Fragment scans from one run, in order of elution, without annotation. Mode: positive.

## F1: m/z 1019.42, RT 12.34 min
high [20-100%]: [1001.2656,902.2345]
mid [5-20%]: [1002.3135,975.2482,920.1823,884.2418,858.2664,759.2322,741.2217]
low [0-5%]: [738.3197]

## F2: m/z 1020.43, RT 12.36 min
high [20-100%]: [1002.2936,903.1802]
mid [5-20%]: [1003.2809,976.2828,921.1594,902.1665,889.1813,859.1793,760.1726,742.2156]
low [0-5%]: [771.0410]

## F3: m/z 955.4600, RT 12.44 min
high [20-100%]: [938.3049,937.3312,839.2292,838.2389]
mid [5-20%]: [939.2806,911.3730,857.1904,856.2393,820.1989,794.2902,706.2856,695.3077,677.2430,674.2388]
low [0-5%]: [821.3047,757.3884,696.3030,678.2185]

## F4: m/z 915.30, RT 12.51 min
high [20-100%]: [717.0664,699.0979]
mid [5-20%]: [403.9185,394.8192]
low [0-5%]: [798.0868]

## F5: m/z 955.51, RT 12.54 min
high [20-100%]: [938.3037,937.3657,856.2557,839.2469,838.2479]
mid [5-20%]: [939.3076,911.2859,857.2854,820.2273,794.3157,695.2727,677.2195,674.2207]
low [0-5%]: [912.3041,821.1694,757.2400,696.2737,678.3149]

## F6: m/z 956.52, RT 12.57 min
high [20-100%]: [939.3918,938.3562,937.3524,840.2516,839.2681,838.2137]
mid [5-20%]: [913.4723,912.3589,911.1915,858.1335,857.1888,856.2639,794.3618,678.2959,677.2343,674.2451]
low [0-5%]: [820.3010]

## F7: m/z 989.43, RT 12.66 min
high [20-100%]: [971.2863,872.2095]
mid [5-20%]: [972.2855,945.3278,890.1476,828.1573,791.2754,729.2227,711.2289,708.2072]
low [0-5%]: [854.1199]

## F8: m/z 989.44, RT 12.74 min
high [20-100%]: [971.2341,872.2115]
mid [5-20%]: [972.3066,945.2103,871.2936,828.2385,791.1600,711.1559,708.0793]
low [0-5%]: [854.3145,450.7429]

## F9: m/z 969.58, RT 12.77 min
high [20-100%]: [952.3306,951.3116,853.2112,852.2391]
mid [5-20%]: [953.3480,926.3618,925.3477,871.2283,870.2313,839.2234,838.2473,808.3431,709.2390,692.2134,691.2347]
low [0-5%]: [835.2174]

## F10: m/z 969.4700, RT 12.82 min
high [20-100%]: [952.2781,951.3110,870.1630,853.2388,852.1980]
mid [5-20%]: [953.2163,925.3424,871.1504,838.1703,834.0452,809.3104,808.2754,709.2170,691.2174]
low [0-5%]: [839.1808,692.0681,688.0850]

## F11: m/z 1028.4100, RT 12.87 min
high [20-100%]: [1011.2631,1010.3693,911.2076]
mid [5-20%]: [984.0588,940.6182,928.6206,912.1355,867.2568,809.9857,768.2142,750.1567,747.1562,602.2122]

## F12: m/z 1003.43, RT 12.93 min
high [20-100%]: [985.2914,886.1870]
mid [5-20%]: [986.2378,959.3324,904.1121,842.2545,805.2167,743.1594,725.1306,722.2354]

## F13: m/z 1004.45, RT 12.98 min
high [20-100%]: [986.2678,887.2285]
mid [5-20%]: [987.1727,959.9395,905.1752,886.1163,843.1305,744.1426]
low [0-5%]: [869.1578]

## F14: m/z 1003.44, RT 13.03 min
high [20-100%]: [1003.4414,986.3386,985.2516,904.1252,886.0605]
mid [5-20%]: [975.3993,957.1312,889.8912,842.1536,805.2161,725.1058,722.3247,680.9586]
low [0-5%]: [595.2280,578.0034]

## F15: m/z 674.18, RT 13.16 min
high [20-100%]: [605.9282,311.9135]
mid [5-20%]: [458.9901,214.7625]
low [0-5%]: [197.9750]

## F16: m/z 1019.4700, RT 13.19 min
high [20-100%]: [1001.3398,902.1248,759.0585]
mid [5-20%]: [1002.1708,974.9485,919.9982,858.3043,741.1846,737.9951]
low [0-5%]: [884.0846,770.2131,593.8064]

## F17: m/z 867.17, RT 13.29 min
high [20-100%]: [838.7825,672.0135,663.0806,637.2136,635.1277]
mid [5-20%]: [839.4635,820.4834,687.4954,681.3547,644.0020,636.5657,609.9636,601.9155,578.0870,572.8669,548.5598,405.1564,379.0858]

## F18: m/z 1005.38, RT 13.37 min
high [20-100%]: [987.2524,888.1448,745.1169]
mid [5-20%]: [988.4161,844.3719,727.1401,697.2900,625.0583,597.5955,467.1416]
low [0-5%]: [709.1267]

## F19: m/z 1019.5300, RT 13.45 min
high [20-100%]: [1001.2283,902.1924]
mid [5-20%]: [1002.2307,975.1311,920.1064,858.2028,759.2394,741.0126,738.1871]

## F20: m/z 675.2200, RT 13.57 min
high [20-100%]: [606.8689,311.8525]
mid [5-20%]: [605.7112,513.1411,460.6844,459.8927,458.7968,313.1304,215.7500,197.8120]

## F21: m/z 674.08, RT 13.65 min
high [20-100%]: [606.0002,311.9503]
mid [5-20%]: [197.8047]

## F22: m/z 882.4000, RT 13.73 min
high [20-100%]: [685.2480]
mid [5-20%]: [755.2825,686.1033,651.2112,460.8314]
low [0-5%]: [764.1440,687.6919,664.7466]

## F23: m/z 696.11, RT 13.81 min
high [20-100%]: [626.0116,535.9553]
mid [5-20%]: [627.2979,336.8379]

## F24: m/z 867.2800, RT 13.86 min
high [20-100%]: [849.1995,839.1542,822.0441,730.2999,662.9421,637.0321,591.1567,572.8264,519.7354,315.8179]
mid [5-20%]: [831.3138,689.6567,672.2996,645.1172,544.6210,528.8638,488.2829,467.7546]

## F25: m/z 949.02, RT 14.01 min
high [20-100%]: [880.9464,751.0885,586.8730,490.9829,390.8488]
mid [5-20%]: [848.8347,845.8375,754.7451,508.8793,489.7543,265.0095]
low [0-5%]: [902.3755,744.7148]

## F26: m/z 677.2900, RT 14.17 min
high [20-100%]: [515.3330]
mid [5-20%]: [421.2062,365.3050]

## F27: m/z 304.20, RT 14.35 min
high [20-100%]: [212.0602]
mid [5-20%]: [90.9481]

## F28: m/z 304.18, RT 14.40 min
high [20-100%]: [211.9559]
mid [5-20%]: [286.9839,213.0793]

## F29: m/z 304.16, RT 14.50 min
high [20-100%]: [215.1145,212.1909,90.8661]

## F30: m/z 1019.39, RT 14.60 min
high [20-100%]: [1001.2278,902.1350,884.1763]
mid [5-20%]: [1002.4716,991.1765,975.3818,920.2037,858.3799,821.4453,758.7330,742.3062,741.0376,738.3323,737.2118,594.2394]

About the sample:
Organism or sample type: Microcystis aeruginosa
MS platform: LCQ Classic
Project: Microcystis aeruginosa
